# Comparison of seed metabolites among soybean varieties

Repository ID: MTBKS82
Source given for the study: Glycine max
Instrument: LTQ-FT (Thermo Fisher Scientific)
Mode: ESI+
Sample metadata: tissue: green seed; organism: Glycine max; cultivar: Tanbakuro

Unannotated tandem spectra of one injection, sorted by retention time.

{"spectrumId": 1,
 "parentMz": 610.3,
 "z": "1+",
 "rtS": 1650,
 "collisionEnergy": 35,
 "mz_array": [397.3,448.3,577.3,398.3,449.3,195.1,365.1,436.2,578.4,236.2],
 "intensity_array": [100,100,29,28,23,18,15,14,11,11]}

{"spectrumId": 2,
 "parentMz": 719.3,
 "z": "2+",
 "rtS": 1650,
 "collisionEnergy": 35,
 "mz_array": [576.4,578.0,379.1,684.6,926.5,569.0,700.6,656.3,701.4,530.3],
 "intensity_array": [100,39,34,19,15,14,13,11,10,10]}

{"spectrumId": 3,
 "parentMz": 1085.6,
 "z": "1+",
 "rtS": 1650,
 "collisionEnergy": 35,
 "mz_array": [581.4,423.2,939.0,598.9,600.1,439.3,424.6,617.2,725.2,810.4],
 "intensity_array": [100,76,72,62,60,59,57,56,52,50]}

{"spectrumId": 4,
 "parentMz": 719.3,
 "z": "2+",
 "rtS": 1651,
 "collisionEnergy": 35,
 "mz_array": [576.6,575.7,889.3,975.0,461.9,308.2,488.3,458.1,491.7,557.3],
 "intensity_array": [100,32,27,20,15,14,14,13,11,10]}

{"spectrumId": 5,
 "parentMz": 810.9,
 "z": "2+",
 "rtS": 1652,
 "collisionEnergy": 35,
 "mz_array": [736.7,680.1,1164.6,737.6,681.0,722.7,1165.7,665.9,788.6,1221.6],
 "intensity_array": [100,57,21,18,16,16,13,12,10,10]}

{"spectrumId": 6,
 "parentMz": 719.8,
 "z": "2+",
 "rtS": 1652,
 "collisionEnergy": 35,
 "mz_array": [975.3,683.3,1107.4,700.2,904.6,548.0,703.1,965.3,1108.1,316.8],
 "intensity_array": [100,74,57,53,51,47,43,42,39,33]}

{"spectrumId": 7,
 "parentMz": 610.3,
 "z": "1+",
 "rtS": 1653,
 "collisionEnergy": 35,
 "mz_array": [448.3,397.3,449.3,398.3,577.3,195.2,436.3,368.3,365.2,396.6],
 "intensity_array": [100,97,29,26,25,18,14,13,13,9]}

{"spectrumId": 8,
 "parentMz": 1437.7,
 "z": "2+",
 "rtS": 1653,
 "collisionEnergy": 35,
 "mz_array": [1355.9,615.2,457.2,1274.7,597.4,579.2,439.4,1556.1,975.3,794.6],
 "intensity_array": [100,82,80,74,73,73,68,44,40,34]}

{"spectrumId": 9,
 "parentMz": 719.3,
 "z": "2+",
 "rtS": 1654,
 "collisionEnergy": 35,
 "mz_array": [576.3,975.1,863.2,662.2,604.7,860.0,695.5,702.0,576.9,702.6],
 "intensity_array": [100,89,47,40,34,31,23,22,21,20]}

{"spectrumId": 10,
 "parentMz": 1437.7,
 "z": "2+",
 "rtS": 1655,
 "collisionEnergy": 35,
 "mz_array": [615.3,597.4,439.5,1355.7,937.2,1275.0,1357.6,457.4,553.4,813.1],
 "intensity_array": [100,57,37,29,26,25,25,24,19,17]}

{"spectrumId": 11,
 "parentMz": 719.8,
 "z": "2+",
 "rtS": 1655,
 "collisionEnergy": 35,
 "mz_array": [974.9,976.3,576.6,577.5,1107.0,376.9,431.2,700.5,701.4,569.1],
 "intensity_array": [100,93,79,75,70,56,54,54,50,49]}

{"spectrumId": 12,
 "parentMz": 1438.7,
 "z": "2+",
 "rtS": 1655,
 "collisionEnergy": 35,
 "mz_array": [1356.6,1355.8,1275.0,615.4,1899.2,813.2,975.2,439.5,632.9,457.3],
 "intensity_array": [100,96,60,58,41,32,31,30,27,23]}

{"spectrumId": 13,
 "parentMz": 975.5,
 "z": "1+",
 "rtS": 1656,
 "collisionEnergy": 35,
 "mz_array": [615.3,457.3,439.3,597.4,633.1,813.2,421.5,579.4,632.5,650.9],
 "intensity_array": [100,64,53,37,27,22,20,9,7,5]}

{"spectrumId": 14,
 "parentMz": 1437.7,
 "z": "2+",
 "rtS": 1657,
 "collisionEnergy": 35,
 "mz_array": [1274.5,457.3,1356.2,439.5,1275.5,633.0,1266.1,597.6,936.8,529.5],
 "intensity_array": [100,92,84,69,62,52,51,50,42,25]}

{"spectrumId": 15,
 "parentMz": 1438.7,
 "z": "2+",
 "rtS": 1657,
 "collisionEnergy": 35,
 "mz_array": [1356.0,615.4,439.4,1356.8,1274.6,1355.3,937.0,597.3,632.9,975.0],
 "intensity_array": [100,70,34,32,32,30,27,26,25,25]}

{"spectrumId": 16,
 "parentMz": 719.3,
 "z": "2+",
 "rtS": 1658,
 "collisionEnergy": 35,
 "mz_array": [975.3,605.6,889.1,576.7,603.4,1228.7,976.6,607.1,380.0,574.6],
 "intensity_array": [100,94,78,52,51,34,32,26,24,22]}

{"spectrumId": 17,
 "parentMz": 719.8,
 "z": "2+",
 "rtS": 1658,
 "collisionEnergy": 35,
 "mz_array": [975.2,1107.2,861.2,665.5,629.2,575.9,764.6,702.8,404.5,476.4],
 "intensity_array": [100,59,34,23,20,17,13,12,12,12]}

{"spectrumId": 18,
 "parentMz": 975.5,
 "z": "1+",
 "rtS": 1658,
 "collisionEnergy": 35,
 "mz_array": [615.2,457.3,439.4,633.1,597.4,421.5,813.1,579.4,651.1,616.3],
 "intensity_array": [100,64,50,38,30,28,24,10,7,6]}

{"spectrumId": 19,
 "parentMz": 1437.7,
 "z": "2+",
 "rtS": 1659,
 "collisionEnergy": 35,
 "mz_array": [615.3,1355.7,597.2,439.5,632.9,1275.1,936.9,579.7,598.5,769.5],
 "intensity_array": [100,35,20,19,11,11,10,8,8,8]}

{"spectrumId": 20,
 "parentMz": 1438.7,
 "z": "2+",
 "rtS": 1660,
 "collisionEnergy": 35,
 "mz_array": [1356.0,1274.7,1355.3,615.3,975.1,1356.9,1275.8,597.3,633.1,457.3],
 "intensity_array": [100,50,50,44,41,32,31,27,21,20]}

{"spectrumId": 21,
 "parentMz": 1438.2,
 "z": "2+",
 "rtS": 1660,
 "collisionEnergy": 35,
 "mz_array": [1356.1,615.3,597.4,1355.3,421.4,1357.1,633.3,457.1,439.4,1095.0],
 "intensity_array": [100,68,46,41,40,34,31,29,28,25]}

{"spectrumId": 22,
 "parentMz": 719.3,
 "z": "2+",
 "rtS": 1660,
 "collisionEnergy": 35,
 "mz_array": [696.3,576.8,975.1,699.5,540.0,1107.7,425.4,701.4,298.3,453.6],
 "intensity_array": [100,54,29,26,20,20,10,10,9,8]}

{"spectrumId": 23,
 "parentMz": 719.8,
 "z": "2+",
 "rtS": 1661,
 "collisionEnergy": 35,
 "mz_array": [1107.3,629.5,702.3,975.1,607.6,258.4,650.8,975.9,901.0,539.2],
 "intensity_array": [100,99,64,57,45,41,40,36,31,28]}

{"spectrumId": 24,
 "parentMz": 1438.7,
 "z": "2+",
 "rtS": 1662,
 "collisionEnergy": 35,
 "mz_array": [615.4,1355.7,1356.5,597.4,1900.3,1275.4,633.1,457.3,439.3,975.1],
 "intensity_array": [100,85,82,53,40,40,39,35,33,27]}

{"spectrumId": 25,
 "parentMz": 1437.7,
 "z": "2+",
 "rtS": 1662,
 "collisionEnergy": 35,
 "mz_array": [1274.6,615.1,457.3,1766.2,597.3,919.3,439.5,421.4,937.0,1355.8],
 "intensity_array": [100,93,91,88,85,84,79,61,58,38]}

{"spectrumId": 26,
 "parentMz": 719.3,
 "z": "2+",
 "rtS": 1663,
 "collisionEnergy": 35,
 "mz_array": [576.2,359.5,606.3,613.3,701.6,675.8,683.1,1106.6,975.3,974.7],
 "intensity_array": [100,65,41,41,35,29,29,27,26,23]}

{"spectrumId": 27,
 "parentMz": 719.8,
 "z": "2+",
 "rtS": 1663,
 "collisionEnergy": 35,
 "mz_array": [975.1,478.8,577.3,1107.1,629.1,895.5,452.9,460.0,317.3,616.2],
 "intensity_array": [100,67,39,39,32,27,25,23,23,22]}

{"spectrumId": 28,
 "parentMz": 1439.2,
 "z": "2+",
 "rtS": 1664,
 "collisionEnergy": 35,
 "mz_array": [1356.5,615.4,1355.6,597.4,975.1,1274.8,439.3,457.4,1275.9,616.5],
 "intensity_array": [100,76,43,36,28,28,26,25,25,23]}

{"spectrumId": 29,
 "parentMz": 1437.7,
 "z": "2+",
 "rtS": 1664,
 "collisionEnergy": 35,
 "mz_array": [1355.7,597.4,457.0,615.1,937.2,1275.1,522.5,439.5,1362.4,1356.3],
 "intensity_array": [100,91,86,59,45,44,38,33,32,30]}

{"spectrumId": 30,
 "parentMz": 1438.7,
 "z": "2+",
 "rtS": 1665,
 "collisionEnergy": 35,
 "mz_array": [1356.2,615.2,1355.6,632.9,813.0,597.4,975.1,439.5,1275.8,1187.3],
 "intensity_array": [100,79,75,30,28,26,22,21,16,16]}

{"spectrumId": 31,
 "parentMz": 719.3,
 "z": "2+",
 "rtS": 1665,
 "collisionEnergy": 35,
 "mz_array": [796.2,700.8,576.3,699.5,567.4,577.1,975.0,475.0,613.2,390.5],
 "intensity_array": [100,96,66,53,43,42,39,36,34,29]}

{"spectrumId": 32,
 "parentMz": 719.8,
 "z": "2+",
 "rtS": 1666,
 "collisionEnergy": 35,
 "mz_array": [975.1,976.2,701.1,330.9,475.5,569.3,653.5,351.5,939.6,457.5],
 "intensity_array": [100,39,23,21,21,20,19,19,18,17]}

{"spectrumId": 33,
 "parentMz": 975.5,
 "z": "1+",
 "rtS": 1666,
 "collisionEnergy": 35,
 "mz_array": [615.3,457.3,439.3,633.1,597.4,421.5,813.1,579.5,651.0,403.4],
 "intensity_array": [100,62,52,46,28,27,22,19,7,6]}

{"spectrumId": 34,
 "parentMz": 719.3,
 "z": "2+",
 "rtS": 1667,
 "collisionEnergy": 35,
 "mz_array": [576.5,928.3,780.3,574.7,628.6,365.5,577.8,457.2,610.5,702.2],
 "intensity_array": [100,63,56,55,49,48,43,43,40,36]}

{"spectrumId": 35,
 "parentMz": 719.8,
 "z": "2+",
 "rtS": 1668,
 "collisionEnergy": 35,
 "mz_array": [975.3,475.2,608.6,1107.0,277.5,976.5,700.9,331.0,811.0,561.7],
 "intensity_array": [100,55,52,33,30,26,20,18,16,15]}

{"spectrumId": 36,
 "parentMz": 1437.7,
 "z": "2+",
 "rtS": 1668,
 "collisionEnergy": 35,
 "mz_array": [615.2,1355.9,1265.8,1275.0,937.0,421.6,1273.3,579.3,437.7,479.4],
 "intensity_array": [100,57,51,50,48,48,39,37,36,36]}

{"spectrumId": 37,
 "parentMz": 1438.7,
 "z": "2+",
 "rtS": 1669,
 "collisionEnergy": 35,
 "mz_array": [1356.3,615.4,1275.3,421.4,633.1,1355.2,813.1,597.3,975.2,616.5],
 "intensity_array": [100,49,30,24,22,21,18,18,17,16]}

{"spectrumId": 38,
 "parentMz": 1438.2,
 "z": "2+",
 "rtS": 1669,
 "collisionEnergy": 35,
 "mz_array": [1356.3,615.3,597.3,1354.8,633.2,1274.4,1357.2,1898.5,421.4,439.4],
 "intensity_array": [100,39,33,23,22,15,12,10,10,9]}

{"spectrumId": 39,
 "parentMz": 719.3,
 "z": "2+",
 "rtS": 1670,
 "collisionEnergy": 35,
 "mz_array": [576.5,577.6,376.1,578.7,700.3,889.1,475.2,622.2,683.0,688.1],
 "intensity_array": [100,41,32,24,24,22,20,17,17,16]}

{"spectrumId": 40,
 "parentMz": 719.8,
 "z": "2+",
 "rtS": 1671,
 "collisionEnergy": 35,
 "mz_array": [548.8,577.6,1106.9,410.9,975.1,882.1,372.2,378.0,647.0,469.4],
 "intensity_array": [100,84,79,68,56,41,40,40,37,29]}

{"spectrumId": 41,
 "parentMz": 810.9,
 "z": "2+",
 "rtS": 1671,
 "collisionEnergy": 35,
 "mz_array": [736.6,680.1,666.1,1164.6,722.7,737.7,788.7,1165.6,681.1,787.9],
 "intensity_array": [100,57,17,17,13,13,12,10,10,8]}

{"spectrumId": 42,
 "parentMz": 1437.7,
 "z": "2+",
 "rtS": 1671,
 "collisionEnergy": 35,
 "mz_array": [457.6,1699.4,1697.6,615.7,1568.4,937.3,1261.1,579.4,1356.5,597.3],
 "intensity_array": [100,81,58,51,37,30,28,25,24,17]}

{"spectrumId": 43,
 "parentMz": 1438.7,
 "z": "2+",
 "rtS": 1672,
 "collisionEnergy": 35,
 "mz_array": [597.4,615.5,1275.0,1356.1,1357.2,421.3,457.3,1275.9,439.6,1898.4],
 "intensity_array": [100,71,61,61,59,48,39,36,32,28]}

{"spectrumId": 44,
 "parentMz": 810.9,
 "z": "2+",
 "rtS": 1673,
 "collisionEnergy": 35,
 "mz_array": [737.1,736.3,679.8,680.5,1164.7,666.1,788.1,723.1,1165.6,1065.5],
 "intensity_array": [100,99,58,52,30,28,23,23,21,16]}

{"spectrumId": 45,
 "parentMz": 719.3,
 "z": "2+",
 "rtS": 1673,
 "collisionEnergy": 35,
 "mz_array": [576.4,700.2,699.3,917.9,536.3,658.4,525.5,608.5,607.5,1148.6],
 "intensity_array": [100,25,12,10,10,10,10,9,9,9]}

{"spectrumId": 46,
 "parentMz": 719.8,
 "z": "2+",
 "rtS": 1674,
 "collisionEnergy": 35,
 "mz_array": [577.7,959.1,663.5,889.8,778.3,436.6,383.5,608.3,611.1,586.5],
 "intensity_array": [100,80,75,64,58,55,50,43,42,35]}

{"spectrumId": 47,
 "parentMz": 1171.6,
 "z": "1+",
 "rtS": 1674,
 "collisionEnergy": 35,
 "mz_array": [725.2,423.6,1025.2,581.4,1009.2,746.7,761.0,1137.2,405.4,567.3],
 "intensity_array": [100,97,83,70,64,62,55,52,42,38]}

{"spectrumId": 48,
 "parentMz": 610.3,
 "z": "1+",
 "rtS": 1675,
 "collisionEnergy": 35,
 "mz_array": [397.2,448.2,398.3,449.3,577.4,195.1,365.3,436.2,368.3,236.3],
 "intensity_array": [100,91,25,23,19,18,12,12,11,8]}

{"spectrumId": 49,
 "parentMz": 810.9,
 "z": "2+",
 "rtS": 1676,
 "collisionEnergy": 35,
 "mz_array": [736.7,680.1,666.1,788.1,1164.6,722.6,737.4,1165.6,681.2,738.1],
 "intensity_array": [100,63,19,19,17,16,15,12,9,9]}

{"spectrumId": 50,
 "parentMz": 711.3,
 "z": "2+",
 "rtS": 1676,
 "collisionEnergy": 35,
 "mz_array": [598.5,597.6,599.4,596.8,693.3,515.7,595.6,620.7,695.9,903.1],
 "intensity_array": [100,95,78,54,48,33,31,24,20,20]}

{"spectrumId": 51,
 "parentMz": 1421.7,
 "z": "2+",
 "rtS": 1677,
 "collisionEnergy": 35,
 "mz_array": [1583.0,1347.9,813.4,615.2,941.2,609.8,1329.9,439.3,779.0,1244.7],
 "intensity_array": [100,60,60,54,47,37,36,33,30,29]}

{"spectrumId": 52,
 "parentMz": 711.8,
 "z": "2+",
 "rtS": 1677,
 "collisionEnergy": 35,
 "mz_array": [599.6,598.6,672.6,595.3,692.2,317.3,693.6,945.1,675.3,614.9],
 "intensity_array": [100,98,54,51,42,38,32,32,23,21]}

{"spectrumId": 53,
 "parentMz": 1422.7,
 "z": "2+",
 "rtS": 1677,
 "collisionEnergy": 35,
 "mz_array": [615.3,457.3,1348.2,1340.1,1275.5,1190.0,608.9,1331.4,1095.3,1340.9],
 "intensity_array": [100,97,97,57,51,46,40,38,37,36]}

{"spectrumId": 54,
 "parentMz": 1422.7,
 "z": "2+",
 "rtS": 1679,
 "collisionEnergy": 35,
 "mz_array": [1339.4,597.4,615.4,1274.9,1340.3,633.1,457.4,439.5,1331.1,1258.0],
 "intensity_array": [100,78,68,57,48,44,43,42,38,36]}

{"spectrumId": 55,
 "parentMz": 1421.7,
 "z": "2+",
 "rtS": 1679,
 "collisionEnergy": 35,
 "mz_array": [994.0,1265.9,1330.5,1275.5,615.0,633.0,1714.5,1274.8,810.9,1339.7],
 "intensity_array": [100,76,75,62,52,47,47,46,41,33]}

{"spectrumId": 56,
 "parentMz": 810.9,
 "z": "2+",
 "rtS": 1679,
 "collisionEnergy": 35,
 "mz_array": [736.7,680.1,737.6,1164.6,666.1,722.7,788.2,1165.6,680.9,1221.5],
 "intensity_array": [100,49,18,17,16,16,14,11,9,8]}

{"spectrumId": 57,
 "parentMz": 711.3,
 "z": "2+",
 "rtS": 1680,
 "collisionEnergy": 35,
 "mz_array": [597.6,598.5,599.5,693.4,556.8,581.8,600.3,694.4,592.0,595.4],
 "intensity_array": [100,70,37,36,22,18,16,16,15,14]}

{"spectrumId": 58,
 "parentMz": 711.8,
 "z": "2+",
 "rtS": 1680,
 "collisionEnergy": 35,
 "mz_array": [598.6,599.5,595.4,600.4,596.9,693.3,694.2,613.7,1091.4,676.5],
 "intensity_array": [100,90,67,60,49,33,30,27,24,23]}

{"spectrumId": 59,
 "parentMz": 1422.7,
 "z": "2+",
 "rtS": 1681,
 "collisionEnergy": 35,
 "mz_array": [1340.1,1275.1,615.4,1348.0,1339.1,439.3,813.4,632.8,597.3,959.1],
 "intensity_array": [100,97,86,70,69,52,52,42,37,34]}

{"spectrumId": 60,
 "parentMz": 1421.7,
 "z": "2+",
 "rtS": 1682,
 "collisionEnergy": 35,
 "mz_array": [615.5,421.6,1339.0,1275.3,964.0,569.2,1340.3,1091.0,439.1,553.3],
 "intensity_array": [100,82,75,72,63,61,58,57,55,55]}

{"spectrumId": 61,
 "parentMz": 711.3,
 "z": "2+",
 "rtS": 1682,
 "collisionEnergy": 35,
 "mz_array": [597.6,598.5,599.4,675.2,693.3,595.9,558.2,694.3,277.7,666.4],
 "intensity_array": [100,81,59,38,25,24,19,16,14,13]}

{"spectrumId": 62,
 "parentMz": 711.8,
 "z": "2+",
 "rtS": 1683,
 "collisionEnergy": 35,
 "mz_array": [599.1,599.8,1091.2,959.4,513.3,595.7,693.6,695.7,560.6,596.4],
 "intensity_array": [100,83,72,63,33,31,29,29,27,26]}

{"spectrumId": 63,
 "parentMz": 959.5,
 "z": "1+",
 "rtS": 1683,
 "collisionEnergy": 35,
 "mz_array": [813.1,615.4,457.3,633.0,439.3,421.5,597.4,456.7,614.8,579.4],
 "intensity_array": [100,68,51,40,29,19,16,9,8,8]}

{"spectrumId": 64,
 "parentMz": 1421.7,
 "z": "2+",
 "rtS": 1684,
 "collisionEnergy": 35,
 "mz_array": [615.3,1274.8,597.4,1339.3,1276.5,693.2,1267.4,1340.1,1347.8,978.2],
 "intensity_array": [100,57,51,33,27,25,24,23,22,21]}

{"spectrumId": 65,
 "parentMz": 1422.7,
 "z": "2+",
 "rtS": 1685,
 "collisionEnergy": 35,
 "mz_array": [1274.9,1340.1,615.2,1267.3,813.1,1348.5,1276.1,1339.1,1347.4,597.3],
 "intensity_array": [100,85,75,46,45,39,36,35,33,33]}

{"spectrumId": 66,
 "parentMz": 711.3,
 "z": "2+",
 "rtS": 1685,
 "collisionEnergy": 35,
 "mz_array": [597.5,693.2,599.7,612.8,598.6,691.2,580.9,916.7,424.4,617.1],
 "intensity_array": [100,45,42,23,23,20,19,16,14,13]}

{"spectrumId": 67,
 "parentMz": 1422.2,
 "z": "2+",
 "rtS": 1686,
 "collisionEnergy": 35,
 "mz_array": [615.4,1274.6,439.5,597.4,813.2,457.3,633.1,1339.5,1340.5,421.5],
 "intensity_array": [100,50,40,32,31,31,30,30,29,29]}

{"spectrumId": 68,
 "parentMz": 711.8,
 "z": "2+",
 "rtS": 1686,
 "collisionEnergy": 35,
 "mz_array": [599.3,958.9,598.4,595.4,600.7,523.3,596.5,579.4,692.2,636.7],
 "intensity_array": [100,58,42,23,22,21,21,18,17,17]}

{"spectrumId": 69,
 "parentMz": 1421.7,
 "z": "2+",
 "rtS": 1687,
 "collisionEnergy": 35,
 "mz_array": [457.2,1339.5,1331.0,615.4,1330.3,1338.7,813.2,651.1,1257.7,423.5],
 "intensity_array": [100,83,73,66,58,40,34,33,27,23]}

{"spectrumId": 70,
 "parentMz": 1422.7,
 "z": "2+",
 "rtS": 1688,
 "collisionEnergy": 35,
 "mz_array": [615.3,1339.7,1274.9,1347.8,633.1,439.5,457.3,597.5,1112.5,1276.3],
 "intensity_array": [100,92,78,58,53,50,39,38,36,32]}

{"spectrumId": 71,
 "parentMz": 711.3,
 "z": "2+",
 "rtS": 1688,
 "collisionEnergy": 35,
 "mz_array": [597.5,692.8,599.5,598.7,613.6,595.7,694.5,300.6,559.0,600.2],
 "intensity_array": [100,63,45,38,29,27,24,20,20,20]}

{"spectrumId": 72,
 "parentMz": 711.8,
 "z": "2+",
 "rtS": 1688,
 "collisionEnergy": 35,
 "mz_array": [598.5,693.4,599.6,595.6,407.8,542.7,551.3,813.6,664.6,596.6],
 "intensity_array": [100,70,43,42,20,18,16,15,15,13]}

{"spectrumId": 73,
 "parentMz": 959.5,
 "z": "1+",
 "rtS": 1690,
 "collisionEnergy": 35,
 "mz_array": [813.2,615.2,457.4,439.4,633.0,421.4,597.4,621.1,797.4,616.3],
 "intensity_array": [100,71,67,45,40,25,17,15,6,5]}

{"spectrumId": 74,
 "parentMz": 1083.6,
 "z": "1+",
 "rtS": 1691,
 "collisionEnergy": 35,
 "mz_array": [937.1,437.2,739.1,595.3,581.2,419.5,455.2,774.9,631.2,756.8],
 "intensity_array": [100,87,86,58,42,41,41,30,23,22]}

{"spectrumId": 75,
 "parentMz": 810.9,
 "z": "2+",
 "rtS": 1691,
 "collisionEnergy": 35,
 "mz_array": [736.6,680.6,679.9,1164.5,737.5,722.6,788.1,1165.6,666.1,1065.6],
 "intensity_array": [100,33,30,19,16,15,15,13,11,9]}

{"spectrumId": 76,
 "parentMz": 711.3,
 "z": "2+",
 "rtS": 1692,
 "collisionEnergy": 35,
 "mz_array": [598.6,599.5,597.6,595.6,693.5,692.7,675.1,359.7,596.5,428.5],
 "intensity_array": [100,64,64,45,30,26,16,16,15,15]}

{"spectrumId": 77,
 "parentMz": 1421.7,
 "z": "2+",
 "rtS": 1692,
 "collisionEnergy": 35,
 "mz_array": [1566.8,439.4,1211.0,1274.1,795.1,597.6,615.0,1186.6,615.6,883.3],
 "intensity_array": [100,84,80,75,42,38,35,29,24,24]}

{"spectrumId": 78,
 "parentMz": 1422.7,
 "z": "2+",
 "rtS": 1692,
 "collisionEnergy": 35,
 "mz_array": [615.2,1340.4,1275.1,571.7,632.8,797.9,1191.3,485.0,616.1,421.6],
 "intensity_array": [100,60,54,51,35,29,29,28,28,25]}

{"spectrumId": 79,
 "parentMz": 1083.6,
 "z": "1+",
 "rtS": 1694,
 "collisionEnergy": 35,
 "mz_array": [937.2,437.3,595.3,581.2,419.5,739.3,631.1,599.0,756.7,455.1],
 "intensity_array": [100,75,74,57,51,49,33,32,24,23]}

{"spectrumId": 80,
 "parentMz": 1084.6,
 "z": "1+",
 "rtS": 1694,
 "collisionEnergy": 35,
 "mz_array": [937.1,595.2,739.2,437.3,581.2,756.9,775.0,419.4,455.2,938.2],
 "intensity_array": [100,52,51,49,43,31,29,29,27,26]}

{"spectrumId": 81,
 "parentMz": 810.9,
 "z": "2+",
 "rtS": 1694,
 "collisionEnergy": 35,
 "mz_array": [736.6,680.2,1164.5,788.2,666.2,722.6,681.1,1165.6,737.5,1221.6],
 "intensity_array": [100,49,20,15,15,14,11,10,10,8]}

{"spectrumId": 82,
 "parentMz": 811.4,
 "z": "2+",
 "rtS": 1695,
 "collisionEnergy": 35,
 "mz_array": [736.7,680.1,737.6,1164.6,788.1,681.1,1165.6,722.6,666.6,793.2],
 "intensity_array": [100,61,20,17,14,13,12,11,10,9]}

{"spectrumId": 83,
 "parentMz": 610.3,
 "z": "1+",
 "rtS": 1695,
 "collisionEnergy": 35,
 "mz_array": [448.2,397.3,449.3,398.3,577.3,195.2,365.2,368.2,436.2,236.3],
 "intensity_array": [100,100,27,25,23,18,12,12,12,8]}

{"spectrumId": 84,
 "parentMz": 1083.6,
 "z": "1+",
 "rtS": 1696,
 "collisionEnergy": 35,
 "mz_array": [937.2,437.3,595.3,419.4,739.4,581.2,631.2,455.2,599.0,757.1],
 "intensity_array": [100,69,56,38,37,35,29,27,19,18]}

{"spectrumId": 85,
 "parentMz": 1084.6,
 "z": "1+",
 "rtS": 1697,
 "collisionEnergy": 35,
 "mz_array": [937.1,581.1,739.1,437.3,595.2,775.1,599.1,938.2,419.4,455.3],
 "intensity_array": [100,59,56,55,44,26,26,24,23,22]}

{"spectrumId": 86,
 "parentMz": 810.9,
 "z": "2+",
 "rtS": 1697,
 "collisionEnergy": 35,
 "mz_array": [736.6,680.0,1164.6,666.1,737.6,722.7,788.0,681.0,1165.6,1221.6],
 "intensity_array": [100,57,24,19,19,17,14,13,12,11]}

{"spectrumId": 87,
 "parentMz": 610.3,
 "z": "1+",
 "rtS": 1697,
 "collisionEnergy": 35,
 "mz_array": [397.3,448.3,398.3,577.3,449.4,195.1,365.2,436.2,368.2,578.3],
 "intensity_array": [100,96,27,23,23,15,14,13,9,8]}

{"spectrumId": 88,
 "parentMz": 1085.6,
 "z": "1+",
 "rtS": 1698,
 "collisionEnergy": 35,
 "mz_array": [937.0,938.1,581.1,437.3,595.2,740.3,739.2,631.2,438.4,775.1],
 "intensity_array": [100,74,51,46,44,37,37,34,32,30]}

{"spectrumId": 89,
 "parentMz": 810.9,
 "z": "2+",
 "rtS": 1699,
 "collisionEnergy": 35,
 "mz_array": [736.7,680.1,788.2,1164.6,737.6,722.5,1165.6,666.6,793.4,665.9],
 "intensity_array": [100,66,22,18,18,14,14,11,11,9]}

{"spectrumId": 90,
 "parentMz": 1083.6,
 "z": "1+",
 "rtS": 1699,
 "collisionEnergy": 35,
 "mz_array": [437.3,937.1,739.2,595.4,581.2,455.3,419.5,631.4,775.1,745.2],
 "intensity_array": [100,80,77,58,39,37,34,28,23,16]}

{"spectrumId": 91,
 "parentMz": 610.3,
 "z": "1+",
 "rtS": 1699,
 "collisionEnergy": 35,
 "mz_array": [448.2,397.3,449.3,577.3,398.4,195.1,365.3,368.2,436.2,396.4],
 "intensity_array": [100,97,27,24,23,16,13,12,12,9]}

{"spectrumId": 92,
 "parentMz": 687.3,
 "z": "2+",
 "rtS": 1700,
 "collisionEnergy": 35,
 "mz_array": [614.3,889.2,1065.2,524.0,565.3,427.1,436.1,890.2,939.3,574.5],
 "intensity_array": [100,57,54,37,36,25,24,21,20,19]}

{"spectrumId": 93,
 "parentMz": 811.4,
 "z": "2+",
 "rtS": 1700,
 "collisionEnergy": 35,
 "mz_array": [736.6,680.1,737.6,722.6,1164.6,666.2,788.2,681.2,1065.6,1165.6],
 "intensity_array": [100,51,21,18,17,15,14,12,10,9]}

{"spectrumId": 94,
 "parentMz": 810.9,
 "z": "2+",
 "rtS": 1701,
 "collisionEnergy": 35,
 "mz_array": [680.1,736.4,737.1,1164.6,788.2,722.6,681.1,666.1,1165.6,1221.7],
 "intensity_array": [100,100,91,33,29,25,25,24,21,15]}

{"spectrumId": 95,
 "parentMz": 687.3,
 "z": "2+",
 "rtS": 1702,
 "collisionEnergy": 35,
 "mz_array": [614.1,889.2,524.1,1065.0,436.1,939.1,565.3,870.9,583.3,1084.8],
 "intensity_array": [100,55,43,40,30,30,25,16,15,12]}

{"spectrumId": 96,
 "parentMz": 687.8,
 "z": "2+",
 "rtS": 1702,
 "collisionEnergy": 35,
 "mz_array": [614.0,614.7,523.9,889.2,436.2,939.1,1065.2,565.2,1084.9,890.4],
 "intensity_array": [100,48,47,46,36,33,30,19,19,18]}

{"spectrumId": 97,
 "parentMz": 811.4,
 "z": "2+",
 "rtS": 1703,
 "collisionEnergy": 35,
 "mz_array": [736.7,679.8,680.6,737.6,666.1,1164.6,788.2,1165.7,723.1,722.3],
 "intensity_array": [100,32,30,20,19,17,16,12,11,9]}

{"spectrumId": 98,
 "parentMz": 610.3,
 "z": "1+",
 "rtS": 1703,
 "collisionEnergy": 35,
 "mz_array": [448.3,397.2,398.3,577.4,449.3,195.1,436.1,365.2,368.2,578.3],
 "intensity_array": [100,89,24,24,23,15,11,11,10,8]}

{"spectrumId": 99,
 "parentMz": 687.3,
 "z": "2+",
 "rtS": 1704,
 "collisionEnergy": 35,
 "mz_array": [614.1,889.1,524.1,1065.1,436.1,939.1,565.2,871.1,532.9,288.8],
 "intensity_array": [100,65,49,49,43,39,29,28,24,17]}

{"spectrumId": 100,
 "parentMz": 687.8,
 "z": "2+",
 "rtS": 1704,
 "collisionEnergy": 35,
 "mz_array": [614.2,889.2,524.1,1065.1,939.1,565.2,436.0,1085.1,583.2,871.1],
 "intensity_array": [100,52,50,41,27,21,18,16,15,15]}

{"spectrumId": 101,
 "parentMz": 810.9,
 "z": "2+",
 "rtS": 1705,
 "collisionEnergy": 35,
 "mz_array": [736.7,680.1,1164.6,788.2,666.1,737.7,1165.6,722.4,793.2,723.2],
 "intensity_array": [100,61,18,16,14,13,12,11,8,8]}

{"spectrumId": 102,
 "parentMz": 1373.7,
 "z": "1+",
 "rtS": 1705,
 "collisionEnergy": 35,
 "mz_array": [1065.3,889.2,871.2,1226.8,1225.8,835.3,439.3,421.4,507.5,583.1],
 "intensity_array": [100,70,67,49,27,26,24,23,19,17]}

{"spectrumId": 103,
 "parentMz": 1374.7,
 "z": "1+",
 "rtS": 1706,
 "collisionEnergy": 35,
 "mz_array": [889.1,1065.2,871.0,1227.1,597.5,890.2,439.4,421.5,432.8,1046.7],
 "intensity_array": [100,93,45,28,27,21,20,16,16,14]}

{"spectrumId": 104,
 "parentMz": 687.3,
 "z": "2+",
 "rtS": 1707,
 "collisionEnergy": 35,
 "mz_array": [614.1,889.1,1065.1,524.0,939.1,436.2,1085.0,565.2,583.2,532.8],
 "intensity_array": [100,61,57,43,40,37,23,19,18,15]}

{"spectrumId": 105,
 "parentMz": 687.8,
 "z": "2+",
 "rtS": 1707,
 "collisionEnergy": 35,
 "mz_array": [614.1,889.2,523.9,1065.2,436.3,939.1,565.3,427.2,890.3,1085.1],
 "intensity_array": [100,38,38,33,33,25,18,18,14,12]}

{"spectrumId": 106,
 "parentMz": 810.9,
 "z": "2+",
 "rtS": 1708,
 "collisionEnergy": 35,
 "mz_array": [680.1,737.1,736.4,1164.6,666.1,788.1,681.0,722.4,723.2,1165.5],
 "intensity_array": [100,94,90,29,28,26,25,23,20,19]}

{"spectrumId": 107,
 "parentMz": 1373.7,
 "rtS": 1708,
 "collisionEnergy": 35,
 "mz_array": [889.1,1065.0,871.2,1226.3,1047.1,1035.5,1228.2,651.0,439.5,565.5],
 "intensity_array": [100,95,42,20,17,16,13,11,10,9]}

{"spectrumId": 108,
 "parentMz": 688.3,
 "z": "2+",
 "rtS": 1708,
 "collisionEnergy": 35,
 "mz_array": [614.3,889.1,524.0,1065.1,1066.1,436.0,939.1,532.8,940.1,565.3],
 "intensity_array": [100,33,28,21,15,15,13,10,10,9]}

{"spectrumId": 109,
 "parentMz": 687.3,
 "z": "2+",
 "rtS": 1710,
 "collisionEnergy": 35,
 "mz_array": [614.1,889.1,1065.1,436.1,939.3,523.9,871.3,565.2,583.2,288.9],
 "intensity_array": [100,65,53,43,38,37,31,27,26,21]}

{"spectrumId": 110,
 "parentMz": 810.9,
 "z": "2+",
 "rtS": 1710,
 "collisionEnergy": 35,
 "mz_array": [736.6,680.1,737.6,1164.6,788.2,1165.6,722.7,665.8,666.6,681.1],
 "intensity_array": [100,57,20,19,16,14,13,12,12,11]}

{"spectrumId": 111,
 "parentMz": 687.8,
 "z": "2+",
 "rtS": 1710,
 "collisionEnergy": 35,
 "mz_array": [614.2,524.1,436.2,889.2,1065.1,939.1,890.2,427.2,565.3,1066.0],
 "intensity_array": [100,36,35,30,24,21,14,14,13,12]}

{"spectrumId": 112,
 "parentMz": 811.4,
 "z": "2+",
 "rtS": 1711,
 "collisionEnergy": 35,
 "mz_array": [736.7,680.1,1164.6,737.5,722.7,681.0,666.6,1165.6,1065.5,1221.6],
 "intensity_array": [100,52,19,17,14,12,11,10,9,8]}

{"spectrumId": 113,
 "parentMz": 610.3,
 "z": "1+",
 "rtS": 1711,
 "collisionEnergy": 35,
 "mz_array": [448.3,397.2,398.4,577.4,449.2,195.1,436.2,365.3,368.3,236.2],
 "intensity_array": [100,99,26,25,20,16,13,11,10,7]}

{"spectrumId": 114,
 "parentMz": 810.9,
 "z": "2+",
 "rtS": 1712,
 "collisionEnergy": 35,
 "mz_array": [736.6,680.1,737.6,1164.6,722.7,681.1,787.9,665.9,666.6,1165.7],
 "intensity_array": [100,63,18,18,14,12,12,11,10,10]}

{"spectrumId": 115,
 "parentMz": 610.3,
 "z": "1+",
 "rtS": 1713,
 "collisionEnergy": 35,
 "mz_array": [448.3,397.3,577.4,449.3,398.3,365.2,195.2,578.4,436.1,368.3],
 "intensity_array": [100,95,24,24,19,14,14,12,11,11]}

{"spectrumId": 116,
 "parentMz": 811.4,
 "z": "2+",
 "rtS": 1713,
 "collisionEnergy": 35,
 "mz_array": [736.6,680.1,737.6,722.6,1164.6,788.2,1165.6,681.1,1221.6,665.9],
 "intensity_array": [100,53,21,14,13,12,12,11,8,8]}

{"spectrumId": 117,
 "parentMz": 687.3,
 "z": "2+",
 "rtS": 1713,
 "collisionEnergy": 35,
 "mz_array": [614.0,889.2,1065.3,574.5,939.2,565.2,871.0,427.1,890.3,573.6],
 "intensity_array": [100,47,43,42,39,31,25,25,24,17]}

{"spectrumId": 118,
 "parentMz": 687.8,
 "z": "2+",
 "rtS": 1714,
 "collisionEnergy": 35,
 "mz_array": [614.2,889.2,939.1,1065.2,524.0,436.1,574.5,565.4,606.4,575.5],
 "intensity_array": [100,26,26,24,23,21,14,13,10,8]}
